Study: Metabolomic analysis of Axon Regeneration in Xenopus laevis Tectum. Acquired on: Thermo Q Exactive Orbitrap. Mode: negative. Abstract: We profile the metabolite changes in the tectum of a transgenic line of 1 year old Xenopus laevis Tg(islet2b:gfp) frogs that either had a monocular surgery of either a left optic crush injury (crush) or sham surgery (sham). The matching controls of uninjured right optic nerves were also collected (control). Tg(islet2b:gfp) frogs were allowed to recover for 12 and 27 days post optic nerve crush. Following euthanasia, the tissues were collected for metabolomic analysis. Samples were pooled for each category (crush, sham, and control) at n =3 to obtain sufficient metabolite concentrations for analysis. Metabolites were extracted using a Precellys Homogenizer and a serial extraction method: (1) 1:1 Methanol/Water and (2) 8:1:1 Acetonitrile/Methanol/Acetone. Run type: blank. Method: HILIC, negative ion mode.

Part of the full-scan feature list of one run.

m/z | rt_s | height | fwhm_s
102.956 | 5 | 7.9e3 | 9
172.867 | 7 | 1.7e4 | 8
189.931 | 7 | 1.1e4 | 8
146.938 | 7 | 1.1e4 | 10
230.766 | 7 | 1.0e4 | 8
182.896 | 7 | 9.8e3 | 8
234.761 | 7 | 9.3e3 | 8
232.764 | 7 | 9.2e3 | 10
258.916 | 7 | 8.4e3 | 8
98.906 | 7 | 8.3e3 | 7
336.859 | 7 | 7.1e3 | 8
248.887 | 7 | 6.0e3 | 7
136.909 | 7 | 6.0e3 | 8
179.902 | 7 | 5.0e3 | 7
326.830 | 7 | 4.6e3 | 8
134.860 | 7 | 4.6e3 | 8
84.950 | 7 | 4.5e3 | 9
180.813 | 7 | 4.3e3 | 8
316.801 | 7 | 4.3e3 | 7
236.759 | 7 | 3.1e3 | 9
255.770 | 7 | 2.6e3 | 8
171.870 | 7 | 2.5e3 | 7
132.863 | 9 | 4.1e3 | 8
253.773 | 9 | 2.7e3 | 10
239.793 | 9 | 1.6e3 | 58
134.861 | 10 | 5.9e3 | 12
224.982 | 10 | 4.7e3 | 6
134.867 | 12 | 8.2e3 | 8
314.729 | 12 | 7.1e3 | 12
84.989 | 12 | 4.5e3 | 19
439.684 | 13 | 1.0e3 | 21
87.721 | 13 | 7.6e2 | 15
128.959 | 18 | 1.4e4 | 12
112.982 | 18 | 9.5e3 | 15
137.008 | 18 | 7.3e3 | 9
172.091 | 18 | 6.8e3 | 11
102.956 | 18 | 5.7e3 | 11
231.071 | 18 | 3.7e3 | 23
162.835 | 18 | 2.6e3 | 7
197.803 | 18 | 2.5e3 | 20
409.192 | 18 | 1.6e3 | 32
223.002 | 18 | 1.4e3 | 9
223.083 | 18 | 7.7e2 | 15
391.189 | 19 | 2.1e4 | 29
178.880 | 19 | 1.9e4 | 14
256.050 | 19 | 1.7e4 | 29
224.803 | 19 | 1.7e4 | 21
298.943 | 19 | 1.5e4 | 29
173.084 | 19 | 1.4e4 | 11
345.184 | 19 | 1.2e4 | 12
328.128 | 19 | 1.1e4 | 33
172.091 | 19 | 9.4e3 | 21
190.004 | 19 | 9.2e3 | 11
180.878 | 19 | 8.8e3 | 29
98.906 | 19 | 7.5e3 | 14
185.865 | 19 | 6.9e3 | 10
387.078 | 19 | 6.3e3 | 29
215.138 | 19 | 5.5e3 | 10
277.131 | 19 | 3.7e3 | 12
141.867 | 19 | 3.5e3 | 17
228.799 | 19 | 3.0e3 | 10
156.877 | 19 | 3.0e3 | 12
161.864 | 19 | 3.0e3 | 12
156.873 | 19 | 2.6e3 | 11
309.067 | 19 | 2.0e3 | 11
286.073 | 19 | 1.9e3 | 24
231.818 | 19 | 1.6e3 | 9
268.061 | 19 | 1.3e3 | 27
345.983 | 19 | 1.2e3 | 21
468.078 | 19 | 1.2e3 | 17
220.099 | 19 | 1.1e3 | 14
169.992 | 19 | 9.6e2 | 15
315.116 | 19 | 9.4e2 | 10
419.220 | 19 | 9.4e2 | 16
512.295 | 19 | 9.3e2 | 12
179.840 | 19 | 9.2e2 | 10
187.863 | 24 | 2.0e3 | 14
441.682 | 24 | 1.1e3 | 15
423.233 | 24 | 9.2e2 | 16
162.840 | 28 | 6.2e3 | 12
173.084 | 30 | 1.1e4 | 10
98.906 | 30 | 1.0e4 | 21
160.867 | 30 | 4.2e3 | 24
132.908 | 30 | 2.2e3 | 20
113.017 | 30 | 1.2e3 | 18
134.873 | 30 | 1.1e3 | 12
138.005 | 31 | 2.0e4 | 15
187.894 | 31 | 6.8e3 | 25
238.858 | 31 | 3.9e3 | 17
134.822 | 31 | 2.7e3 | 24
279.056 | 31 | 2.7e3 | 31
408.179 | 31 | 1.9e3 | 14
159.844 | 31 | 1.7e3 | 61
102.956 | 34 | 9.9e3 | 10
231.931 | 34 | 6.9e3 | 17
248.887 | 34 | 6.8e3 | 27
181.860 | 34 | 5.9e3 | 24
174.864 | 34 | 5.3e3 | 19
169.873 | 34 | 5.1e3 | 23
100.904 | 34 | 5.1e3 | 23
